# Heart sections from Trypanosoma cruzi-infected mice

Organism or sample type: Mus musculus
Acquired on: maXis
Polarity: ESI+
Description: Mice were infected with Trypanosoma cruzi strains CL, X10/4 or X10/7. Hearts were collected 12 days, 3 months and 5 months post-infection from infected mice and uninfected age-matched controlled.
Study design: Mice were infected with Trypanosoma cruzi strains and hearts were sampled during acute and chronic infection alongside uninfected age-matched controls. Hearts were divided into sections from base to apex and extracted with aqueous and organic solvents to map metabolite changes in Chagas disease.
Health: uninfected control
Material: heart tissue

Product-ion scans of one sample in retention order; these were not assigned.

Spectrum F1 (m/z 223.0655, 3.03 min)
major, above 15% of base peak: 83.0497, 84.0836, 91.0574, 107.0818, 115.0542, 117.0734, 119.0188, 121.1026, 135.0481, 137.0112, 149.1013, 164.9816, 169.0367, 180.9779, 191.0017, 192.9992, 196.9700, 207.0360, 209.0134, 210.0155, 213.0015, 214.9929, 223.0682

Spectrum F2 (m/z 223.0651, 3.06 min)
major, above 15% of base peak: 84.0817, 87.0445, 91.0566, 92.0639, 93.0347, 105.0684, 117.0205, 118.0434, 125.0716, 132.9962, 156.9771, 172.9553, 178.0561, 188.0418, 189.0222, 207.0340, 209.0108, 210.0200, 211.9928, 223.0642

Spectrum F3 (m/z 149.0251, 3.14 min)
major, above 15% of base peak: 93.0359, 121.0335, 149.0253 | minor, below 15%: 84.0433, 93.0540, 95.0519, 109.0807, 110.9957, 111.0461, 120.9902, 122.0404

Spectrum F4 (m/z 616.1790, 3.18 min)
major, above 15% of base peak: 483.1287, 497.1483, 498.1503, 499.1524, 557.1652, 558.1680, 616.1807 | minor, below 15%: 79.0576, 84.0468, 86.1004, 95.0525, 125.0007, 129.0645, 129.1051, 184.0762, 188.1383, 214.2544, 227.2631, 266.0857, 272.2627, 282.2773, 340.7823, 481.1389, 482.1221, 482.1564, 484.1223, 496.1575, 500.1546, 508.9861, 513.1753, 515.1159, 528.1452, 555.1687, 556.1706, 559.1699, 614.1712

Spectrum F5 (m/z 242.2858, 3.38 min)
major, above 15% of base peak: 242.2873 | minor, below 15%: 79.0549, 83.0873, 85.0949, 95.0847, 109.1055, 116.0606, 131.0891, 183.0611, 189.8858, 199.0089, 222.8330

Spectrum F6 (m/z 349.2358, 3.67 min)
major, above 15% of base peak: 349.2328 | minor, below 15%: 81.0384, 86.0630, 91.0591, 95.0538, 95.0839, 105.0725, 118.0738, 122.0619, 147.1166, 147.9627, 151.1183, 152.0629, 154.9334, 170.0996, 174.1346, 208.9307, 212.1512, 215.1163, 227.0663, 253.1578, 258.0084, 275.8974, 287.8742, 317.2602

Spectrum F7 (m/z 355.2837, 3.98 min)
major, above 15% of base peak: 83.0888, 355.2832 | minor, below 15%: 79.0601, 87.1054, 91.0558, 98.9862, 104.1077, 106.8886, 119.0030, 121.0674, 122.0373, 123.0800, 124.9992, 134.0417, 136.1191, 143.0853, 151.0771, 161.0098, 171.9351, 173.0180, 176.9740, 189.1748, 196.1448, 230.1520, 232.0912, 271.0859, 274.0156, 303.0115, 319.3001, 332.0499, 336.3014

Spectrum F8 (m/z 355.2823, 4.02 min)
major, above 15% of base peak: 153.9998, 355.2810 | minor, below 15%: 79.0559, 84.0515, 95.0900, 100.0789, 104.0613, 105.0386, 107.0633, 109.0696, 114.9696, 121.1051, 124.9992, 141.0769, 145.0160, 156.0515, 177.1676, 199.0206, 212.8749, 237.2219, 250.0399, 265.1931, 321.2371, 332.0130

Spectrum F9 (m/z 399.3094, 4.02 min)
major, above 15% of base peak: 79.0559, 399.3106 | minor, below 15%: 88.9728, 91.9646, 94.0618, 116.0670, 124.9990, 125.0633, 142.9805, 149.0945, 176.7855, 195.1413, 201.9781, 224.1081, 225.1277, 227.1190, 227.1607, 270.9070, 274.1852, 281.2713, 287.9537, 320.1741, 337.2002, 361.2286, 395.0809

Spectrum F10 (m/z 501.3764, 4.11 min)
major, above 15% of base peak: 501.3775 | minor, below 15%: 85.0303, 86.1064, 88.0442, 100.9871, 102.1279, 104.1115, 118.0316, 119.9545, 125.0029, 130.0799, 133.1022, 134.0951, 143.0867, 147.0516, 155.0822, 157.0875, 158.1065, 163.0132, 166.1041, 169.1984, 171.0179, 175.0216, 175.1084, 184.0735, 184.9573, 188.0057, 207.1391, 215.1079, 318.2700, 353.3023, 364.0933, 365.7751, 390.1848, 499.3799, 499.5971

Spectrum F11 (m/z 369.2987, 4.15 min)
major, above 15% of base peak: 81.0769, 83.0526, 369.3009 | minor, below 15%: 91.0574, 93.0746, 95.0723, 95.0880, 125.0041, 126.0178, 131.9700, 132.9936, 133.1027, 143.0108, 151.1544, 163.0200, 188.9449, 195.0520, 286.8018, 294.8741, 299.2793, 352.2159, 367.2463

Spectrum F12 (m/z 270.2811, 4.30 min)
major, above 15% of base peak: 137.0464, 148.0925, 270.2837 | minor, below 15%: 83.0884, 85.1015, 95.0200, 116.1121, 116.9764, 117.0714, 120.9618, 122.9619, 148.9666, 164.9846, 167.0573, 169.0385, 170.9565, 171.0858, 179.1739, 187.1000, 190.1297, 200.9877, 226.2503, 228.2425

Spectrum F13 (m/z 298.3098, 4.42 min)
major, above 15% of base peak: 81.0692, 85.0858, 86.0709, 103.0561, 119.0827, 123.0843, 130.1259, 140.1522, 144.9700, 166.9887, 173.0144, 173.0681, 201.0070, 236.0914, 240.2401, 248.9792, 253.2465, 256.2650, 257.2693

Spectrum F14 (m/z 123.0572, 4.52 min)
major, above 15% of base peak: 80.0519, 96.0485, 123.0563 | minor, below 15%: 78.0324, 83.0641, 96.0967, 97.0494, 105.0466, 106.0308

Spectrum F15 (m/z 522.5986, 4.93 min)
major, above 15% of base peak: 86.0985, 98.9862, 522.5991 | minor, below 15%: 78.9303, 86.0627, 87.1020, 88.0399, 95.0878, 104.1094, 109.1060, 124.9996, 131.0155, 149.0930, 155.0083, 159.0778, 173.0151, 174.0675, 176.0320, 177.1208, 184.0754, 205.0529, 207.0185, 215.0003, 218.1249, 251.0103, 251.1684, 254.2068, 259.1153, 270.3189, 302.2426, 341.3072, 409.2728, 438.9539, 519.5341, 520.2095, 520.3370

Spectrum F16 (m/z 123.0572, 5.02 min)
major, above 15% of base peak: 80.0512, 123.0569 | minor, below 15%: 78.0365, 96.0450, 105.0457, 106.0320

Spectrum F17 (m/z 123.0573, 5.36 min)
major, above 15% of base peak: 80.0520, 83.0629, 123.0569 | minor, below 15%: 78.0362, 96.0480

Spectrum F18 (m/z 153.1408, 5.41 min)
major, above 15% of base peak: 153.1400 | minor, below 15%: 76.9366, 83.0647, 94.0340, 96.0832, 108.0817, 124.0880, 125.0416, 149.0315

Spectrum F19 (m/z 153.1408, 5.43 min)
major, above 15% of base peak: 110.0721, 153.1409 | minor, below 15%: 80.0531, 86.0076, 95.0579, 107.0732, 111.0860, 112.0911, 113.9678, 122.0622, 123.0816, 124.0793, 136.0132

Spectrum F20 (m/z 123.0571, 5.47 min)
major, above 15% of base peak: 80.0516, 123.0570 | minor, below 15%: 78.0352, 81.0524, 83.0626, 96.0485, 105.0470, 105.1066, 106.0279

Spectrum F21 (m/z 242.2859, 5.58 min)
major, above 15% of base peak: 84.0523, 129.0494, 242.2880 | minor, below 15%: 105.0474, 105.0652, 106.0640, 130.0478, 131.0267, 147.0386, 150.1066, 156.1345, 168.0606, 225.1674

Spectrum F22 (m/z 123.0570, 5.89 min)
major, above 15% of base peak: 80.0526, 83.0630, 123.0574 | minor, below 15%: 78.0324, 79.0607, 80.9296, 81.0580, 96.0447, 105.0678, 106.0321

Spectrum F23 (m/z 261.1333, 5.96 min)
major, above 15% of base peak: 133.0866, 150.0865, 160.9781, 161.0352, 206.0861, 261.1340 | minor, below 15%: 85.0273, 95.0581, 149.0748, 162.1296, 184.0964, 217.1511, 220.1474

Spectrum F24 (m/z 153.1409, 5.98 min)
major, above 15% of base peak: 111.0723, 153.1407 | minor, below 15%: 84.0578, 95.0551, 96.0819, 98.0884, 107.0629, 110.0728, 112.8735, 115.9673, 125.1128, 134.0660, 136.0514, 137.0901

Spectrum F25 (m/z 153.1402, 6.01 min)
major, above 15% of base peak: 107.0740, 136.0448, 153.1421 | minor, below 15%: 95.0609, 96.0777, 110.0376, 110.9127, 112.0835, 112.0988, 124.0394, 125.0791, 136.0874

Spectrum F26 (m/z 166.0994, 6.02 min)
major, above 15% of base peak: 107.0651, 124.0882 | minor, below 15%: 83.0623, 95.0625, 96.0566, 123.0734, 125.0824, 126.0876, 137.1175, 143.9648, 148.0820, 166.0984

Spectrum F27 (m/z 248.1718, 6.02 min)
major, above 15% of base peak: 124.0884, 148.0910 | minor, below 15%: 80.0517, 92.0369, 107.0636, 125.0910, 136.0803, 145.0670, 165.1162, 188.1175, 190.1218, 206.1386, 232.0054, 233.8925, 248.1742

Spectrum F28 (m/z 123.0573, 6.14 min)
major, above 15% of base peak: 80.0523, 123.0568 | minor, below 15%: 78.0378, 81.0533, 83.0627, 96.0451

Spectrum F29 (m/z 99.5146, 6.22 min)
major, above 15% of base peak: 88.0071, 97.0119 | minor, below 15%: 74.9393, 76.9350, 89.0046, 92.9486, 94.9517, 95.9524, 98.0084

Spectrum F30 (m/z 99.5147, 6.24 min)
major, above 15% of base peak: 74.9390, 92.9501, 97.0115, 98.0122 | minor, below 15%: 76.9364, 88.0068, 97.9521

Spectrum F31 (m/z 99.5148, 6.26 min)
major, above 15% of base peak: 88.0084, 92.9503, 97.0118, 98.0079 | minor, below 15%: 74.9411, 78.9311, 79.0021, 89.0329, 89.1205, 97.0388, 97.9941

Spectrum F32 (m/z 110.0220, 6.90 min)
major, above 15% of base peak: 87.0069, 96.0111 | minor, below 15%: 80.9426, 87.0727, 88.9534, 90.9502, 91.9559, 92.0537, 95.9311, 97.0142, 99.9490, 104.9946, 105.0149, 106.0196, 107.0165, 107.9543

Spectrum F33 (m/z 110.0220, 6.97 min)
major, above 15% of base peak: 87.0073, 96.0119, 105.0163 | minor, below 15%: 77.0022, 78.0098, 79.9428, 84.0067, 84.0889, 87.0752, 88.9548, 89.9402, 90.9141, 90.9491, 92.9008, 93.0098, 94.0116, 95.8829, 97.0149, 99.9505, 104.0214, 106.0186, 106.9670, 107.0167, 107.9360

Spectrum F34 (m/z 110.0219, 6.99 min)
major, above 15% of base peak: 87.0059, 90.9474, 96.0111, 97.0103, 99.9519, 106.0160 | minor, below 15%: 87.9972, 94.9977, 100.9465, 105.0171, 106.9634

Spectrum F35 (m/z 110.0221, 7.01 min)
major, above 15% of base peak: 87.0065, 96.0133, 97.0133 | minor, below 15%: 77.9993, 87.9386, 90.9488, 92.9018, 93.0088, 95.0134, 98.0123, 98.9504, 99.9501, 104.0199, 105.0201
